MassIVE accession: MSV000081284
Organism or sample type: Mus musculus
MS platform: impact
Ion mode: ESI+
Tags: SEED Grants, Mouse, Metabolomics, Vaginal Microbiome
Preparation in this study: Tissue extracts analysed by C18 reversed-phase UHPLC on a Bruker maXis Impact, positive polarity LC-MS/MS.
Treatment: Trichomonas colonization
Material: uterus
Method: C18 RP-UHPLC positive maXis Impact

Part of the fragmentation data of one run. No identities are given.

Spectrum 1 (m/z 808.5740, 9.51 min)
ProductMz	relative abundance
86.0961	2
124.9994	1
146.9804	16
164.9917	1
184.0719	100
185.0752	5
600.5037	1
603.5271	2
604.5352	1
621.4795	3
622.4824	6
623.4910	3
625.5087	6
626.5107	2
627.5225	1
745.4716	2
746.4720	5
747.4824	4
748.4888	1
749.4984	6
750.5014	2
780.5451	1
804.5416	2
805.5457	6
806.5555	5
808.5696	16

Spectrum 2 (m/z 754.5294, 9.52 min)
ProductMz	relative abundance
86.0962	2
124.9989	2
146.9809	13
184.0718	100
185.0749	2
549.4818	2
551.4961	4
552.5014	1
571.4630	3
572.4672	1
573.4783	3
574.4820	1
695.4561	3
696.4585	2
697.4698	5
698.4738	2
754.5286	5

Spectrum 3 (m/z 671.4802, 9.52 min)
ProductMz	relative abundance
184.0753	2
283.2616	6
284.2619	2
311.2899	7
335.2154	8
391.2431	4
392.2444	2
668.4204	2
668.6139	4
668.7588	3
669.1005	5
669.4572	12
669.6163	3
671.4794	100

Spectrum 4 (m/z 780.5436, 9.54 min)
ProductMz	relative abundance
81.0699	1
86.0960	11
95.0846	2
124.9985	1
146.9808	100
147.9836	3
164.9910	7
184.0721	76
185.0750	3
239.2349	3
441.2346	3
465.2325	3
467.2469	2
575.4979	20
576.5014	9
577.5125	15
578.5177	5
597.4794	38
598.4828	17
599.4950	25
600.4990	9
601.5050	1
721.4714	36
722.4750	18
723.4855	27
724.4900	9
725.4907	1
780.5439	62

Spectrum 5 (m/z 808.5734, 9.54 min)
ProductMz	relative abundance
86.0956	3
124.9991	2
146.9808	21
164.9918	1
184.0717	100
185.0748	5
600.4976	1
601.5111	1
603.5284	3
604.5338	1
621.4789	3
622.4828	5
623.4920	4
624.4977	2
625.5094	6
626.5114	3
627.5217	1
745.4728	2
746.4772	4
747.4793	4
748.4888	2
749.5020	7
750.5031	3
780.5379	2
804.5425	1
805.5468	6
806.5551	8
808.5710	17

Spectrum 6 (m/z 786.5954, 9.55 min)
ProductMz	relative abundance
86.0954	3
124.9986	2
146.9806	21
147.9844	2
164.0069	2
164.9912	2
184.0717	100
185.0747	7
186.0779	1
467.2465	1
577.5120	3
578.5166	6
579.5159	1
599.4952	5
600.4969	9
601.5026	2
603.5261	2
605.5419	1
649.5081	2
723.4847	4
724.4886	13
725.4910	3
729.4771	1
747.4861	2
782.5582	5
783.5627	25
784.5669	9
786.5864	6

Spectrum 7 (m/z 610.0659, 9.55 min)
ProductMz	relative abundance
184.0713	14
185.0763	5
255.2263	6
283.2613	12
311.2838	4
610.0675	100

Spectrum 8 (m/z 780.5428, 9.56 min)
ProductMz	relative abundance
86.0958	11
95.0847	2
109.1000	2
123.1165	2
146.9807	100
147.9834	2
164.9911	8
184.0718	69
185.0754	3
239.2345	2
441.2341	2
465.2316	3
467.2480	2
478.3248	2
575.4973	20
576.5005	9
577.5112	16
578.5132	5
597.4781	41
598.4829	16
599.4931	27
600.4963	8
721.4705	41
722.4738	18
723.4839	30
724.4893	10
725.4915	2
780.5428	62

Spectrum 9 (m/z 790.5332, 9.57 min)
ProductMz	relative abundance
86.0955	3
120.9653	5
146.9802	11
164.0067	11
184.0720	100
185.0747	12
186.0768	2
341.2994	3
603.5267	5
604.5298	2
605.5425	4
627.5253	4
628.5315	3
649.5120	14
650.5138	6
651.5193	4
653.5398	2
729.4776	5
730.4776	3
747.4816	7
748.4934	3
780.5508	2
786.5317	15
787.0340	44
787.5358	23
788.0404	11
788.5409	7
790.5276	12

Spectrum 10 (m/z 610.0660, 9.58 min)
ProductMz	relative abundance
184.0719	18
283.2603	18
284.2673	6
309.3261	7
608.4603	8
610.0667	100

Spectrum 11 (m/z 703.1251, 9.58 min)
ProductMz	relative abundance
97.0995	1
124.9984	2
184.0713	100
185.0747	4
226.9512	2
337.2712	2
338.2679	1
339.2845	2
563.5324	1
700.4754	1
701.4675	2
701.5087	2
703.1251	25

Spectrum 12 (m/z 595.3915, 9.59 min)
ProductMz	relative abundance
184.0720	6
595.3904	100
